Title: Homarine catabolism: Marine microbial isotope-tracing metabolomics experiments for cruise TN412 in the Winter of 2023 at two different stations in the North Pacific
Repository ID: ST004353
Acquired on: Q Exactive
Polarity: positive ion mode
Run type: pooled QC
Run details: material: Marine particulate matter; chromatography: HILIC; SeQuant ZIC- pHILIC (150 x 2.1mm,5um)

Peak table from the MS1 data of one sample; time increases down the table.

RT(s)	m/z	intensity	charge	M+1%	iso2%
696	194.118	7.5e4	-	-	-
696	96.081	5.4e4	-	-	-
697	194.077	6.4e4	-	-	-
697	340.035	5.8e4	-	-	-
697	115.123	4.9e4	-	-	-
697	252.068	3.5e4	-	-	-
697	279.159	3.4e4	-	-	-
697	133.074	3.3e4	-	-	-
700	156.077	3.4e5	1	8	-
700	84.012	2.9e5	-	-	-
700	218.139	6.9e4	-	-	-
700	332.075	4.6e4	-	-	-
701	259.008	1.2e5	-	-	-
701	269.035	5.6e4	-	-	-
701	354.051	5.5e4	-	-	-
701	230.044	3.9e4	-	-	-
702	145.134	4.6e4	-	-	-
703	206.102	3.5e5	1	10	-
703	309.041	3.4e5	-	-	-
703	239.139	2.4e5	-	-	-
703	60.058	5.4e4	-	-	-
703	354.099	4.3e4	-	-	-
703	260.009	3.9e4	-	-	-
704	126.022	1.8e5	-	-	-
704	312.040	8.7e4	-	-	-
704	129.066	6.9e4	-	-	-
704	162.076	6.1e4	-	-	-
704	148.043	4.6e4	-	-	-
704	278.995	3.8e4	-	-	-
704	193.043	3.6e4	-	-	-
704	128.082	3.2e4	-	-	-
705	159.076	5.1e4	-	-	-
705	105.074	4.8e4	-	-	-
706	130.047	2.6e5	-	-	-
708	88.076	2.6e5	-	-	-
708	250.111	4.3e4	-	-	-
709	234.070	4.6e4	-	-	-
709	261.006	3.7e4	-	-	-
709	303.119	2.2e5	1	16	-
709	211.052	3.5e4	-	-	-
711	130.049	1.2e5	-	-	-
711	95.050	1.0e5	-	-	-
711	216.095	4.7e4	-	-	-
711	180.052	3.6e4	-	-	-
712	142.002	9.9e4	-	-	-
712	60.058	5.8e4	-	-	-
712	218.003	4.1e4	-	-	-
712	214.971	3.4e4	-	-	-
713	91.055	1.3e5	-	-	-
713	119.090	4.6e4	-	-	-
713	502.915	4.0e4	-	-	-
713	274.274	4.0e4	-	-	-
714	100.112	1.1e5	-	-	-
714	126.092	3.2e4	-	-	-
715	603.893	3.3e4	-	-	-
715	98.978	3.2e4	-	-	-
716	272.970	3.7e4	-	-	-
718	140.107	3.4e4	-	-	-
718	160.023	3.2e4	-	-	-
719	101.071	1.3e5	-	-	-
719	60.058	3.6e4	-	-	-
720	282.118	2.3e5	1	18	-
720	204.123	1.3e5	-	-	-
720	202.108	4.4e4	-	-	-
720	398.968	4.0e4	-	-	-
720	102.055	3.9e4	-	-	-
720	89.055	3.5e4	-	-	-
721	152.093	1.2e5	-	-	-
721	153.090	1.2e5	-	-	-
721	131.047	1.0e5	-	-	-
721	136.064	6.9e4	-	-	-
721	269.087	6.5e4	-	-	-
721	478.053	6.1e4	-	-	-
721	217.089	5.2e4	-	-	-
721	159.030	4.9e4	-	-	-
721	295.144	4.6e4	-	-	-
721	152.087	3.4e4	-	-	-
721	88.058	3.3e4	-	-	-
722	196.961	3.8e4	-	-	-
722	85.042	3.3e4	-	-	-
723	148.073	2.8e5	1	12	-
723	332.083	1.4e5	1	31	18
723	94.546	1.4e5	-	-	-
723	85.029	5.3e4	-	-	-
723	150.086	4.7e4	-	-	-
723	97.029	3.7e4	-	-	-
723	142.086	3.2e4	-	-	-
724	291.068	1.8e5	-	-	-
724	132.102	8.5e4	-	-	-
724	210.072	3.6e4	-	-	-
724	324.077	3.4e4	-	-	-
724	85.077	3.4e5	-	-	-
724	103.087	1.7e5	-	-	-
724	146.092	1.3e5	-	-	-
724	135.067	1.2e5	-	-	-
724	216.123	7.0e4	-	-	-
724	171.076	4.1e4	-	-	-
725	141.000	3.0e5	-	-	-
725	88.076	2.5e5	-	-	-
725	127.073	4.0e4	-	-	-
